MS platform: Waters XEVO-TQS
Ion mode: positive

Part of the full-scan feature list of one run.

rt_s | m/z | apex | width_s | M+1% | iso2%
75 | 138.681 | 2.7e6 | 9 | - | -
75 | 134.070 | 2.6e6 | 11 | - | -
75 | 96.605 | 2.6e6 | 11 | - | -
75 | 120.813 | 2.6e6 | 10 | - | -
75 | 56.193 | 2.5e6 | 61 | - | -
75 | 120.685 | 2.5e6 | 6 | - | -
75 | 84.565 | 2.4e6 | 13 | - | -
75 | 86.166 | 2.3e6 | 7 | - | -
75 | 85.974 | 2.3e6 | 19 | - | -
75 | 120.557 | 1.9e6 | 8 | - | -
76 | 138.745 | 3.7e6 | 17 | - | -
76 | 112.936 | 3.6e6 | 30 | - | -
76 | 121.070 | 3.3e6 | 17 | - | -
76 | 143.036 | 3.1e6 | 40 | - | -
76 | 121.134 | 3.1e6 | 17 | - | -
76 | 131.829 | 2.9e6 | 16 | - | -
76 | 86.486 | 2.5e6 | 10 | - | -
76 | 96.733 | 2.3e6 | 14 | - | -
76 | 56.257 | 2.3e6 | 15 | - | -
76 | 83.092 | 2.2e6 | 10 | - | -
77 | 132.085 | 4.5e6 | 16 | - | -
77 | 99.999 | 4.2e6 | 13 | - | -
77 | 100.192 | 3.6e6 | 5 | - | -
77 | 143.292 | 3.3e6 | 14 | - | -
77 | 85.269 | 3.2e6 | 33 | - | -
77 | 55.937 | 3.1e6 | 50 | - | -
77 | 88.151 | 2.9e6 | 23 | - | -
77 | 96.989 | 2.7e6 | 35 | - | -
77 | 112.616 | 2.5e6 | 10 | - | -
77 | 83.924 | 2.4e6 | 5 | - | -
77 | 87.575 | 2.3e6 | 6 | - | -
77 | 74.830 | 2.2e6 | 16 | - | -
77 | 115.178 | 2.0e6 | 9 | - | -
78 | 143.932 | 4.5e6 | 71 | - | -
78 | 142.972 | 4.2e6 | 40 | - | -
78 | 99.807 | 3.6e6 | 13 | - | -
78 | 100.256 | 3.6e6 | 15 | - | -
78 | 120.877 | 3.2e6 | 15 | - | -
78 | 139.193 | 3.1e6 | 13 | - | -
78 | 99.935 | 3.0e6 | 39 | - | -
78 | 133.686 | 2.1e6 | 8 | - | -
79 | 163.721 | 4.9e6 | 10 | - | -
79 | 138.809 | 3.5e6 | 16 | - | -
79 | 88.215 | 2.7e6 | 32 | - | -
79 | 88.279 | 2.5e6 | 23 | - | -
79 | 85.333 | 2.5e6 | 13 | - | -
80 | 163.913 | 6.6e6 | 8 | - | -
80 | 164.169 | 6.3e6 | 8 | - | -
80 | 164.041 | 6.2e6 | 9 | - | -
80 | 164.105 | 5.9e6 | 11 | - | -
80 | 163.785 | 5.5e6 | 7 | - | -
80 | 163.977 | 5.0e6 | 9 | - | -
80 | 164.425 | 4.9e6 | 10 | - | -
80 | 164.233 | 4.6e6 | 9 | - | -
80 | 164.297 | 4.6e6 | 21 | - | -
80 | 164.361 | 4.2e6 | 21 | - | -
80 | 141.243 | 3.2e6 | 24 | - | -
80 | 132.149 | 2.9e6 | 35 | - | -
80 | 171.149 | 2.8e6 | 18 | - | -
80 | 173.134 | 2.3e6 | 9 | - | -
81 | 139.065 | 3.2e6 | 37 | - | -
81 | 143.676 | 3.0e6 | 25 | - | -
81 | 167.243 | 2.2e6 | 7 | - | -
81 | 218.985 | 2.2e6 | 10 | - | -
82 | 163.593 | 4.1e6 | 14 | - | -
82 | 96.861 | 3.6e6 | 17 | - | -
82 | 84.949 | 3.6e6 | 57 | - | -
82 | 198.750 | 3.6e6 | 25 | - | -
82 | 149.055 | 3.2e6 | 6 | - | -
82 | 183.509 | 3.0e6 | 8 | - | -
82 | 100.064 | 2.9e6 | 50 | - | -
82 | 55.616 | 2.7e6 | 7 | - | -
82 | 156.676 | 2.5e6 | 9 | - | -
82 | 177.489 | 2.3e6 | 10 | - | -
83 | 176.592 | 4.0e6 | 29 | - | -
83 | 199.454 | 3.5e6 | 19 | - | -
83 | 162.952 | 2.1e6 | 9 | - | -
84 | 127.602 | 3.9e6 | 23 | - | -
84 | 142.587 | 3.3e6 | 50 | - | -
84 | 161.479 | 2.7e6 | 18 | - | -
84 | 156.868 | 2.6e6 | 7 | - | -
84 | 162.120 | 2.6e6 | 7 | - | -
84 | 61.317 | 2.5e6 | 8 | - | -
84 | 167.115 | 2.2e6 | 12 | - | -
84 | 84.565 | 2.2e6 | 9 | - | -
85 | 116.394 | 3.0e6 | 11 | - | -
85 | 140.730 | 2.9e6 | 28 | - | -
85 | 219.305 | 2.7e6 | 10 | - | -
85 | 60.548 | 2.6e6 | 20 | - | -
85 | 218.921 | 2.3e6 | 10 | - | -
85 | 128.370 | 2.2e6 | 9 | - | -
85 | 115.498 | 2.0e6 | 23 | - | -
86 | 140.794 | 3.4e6 | 113 | - | -
86 | 113.192 | 2.6e6 | 10 | - | -
86 | 170.765 | 1.9e6 | 6 | - | -
87 | 219.113 | 2.7e6 | 22 | - | -
87 | 56.001 | 2.7e6 | 6 | - | -
87 | 116.330 | 2.6e6 | 18 | - | -
87 | 161.863 | 2.2e6 | 10 | - | -
88 | 157.253 | 3.3e6 | 9 | - | -
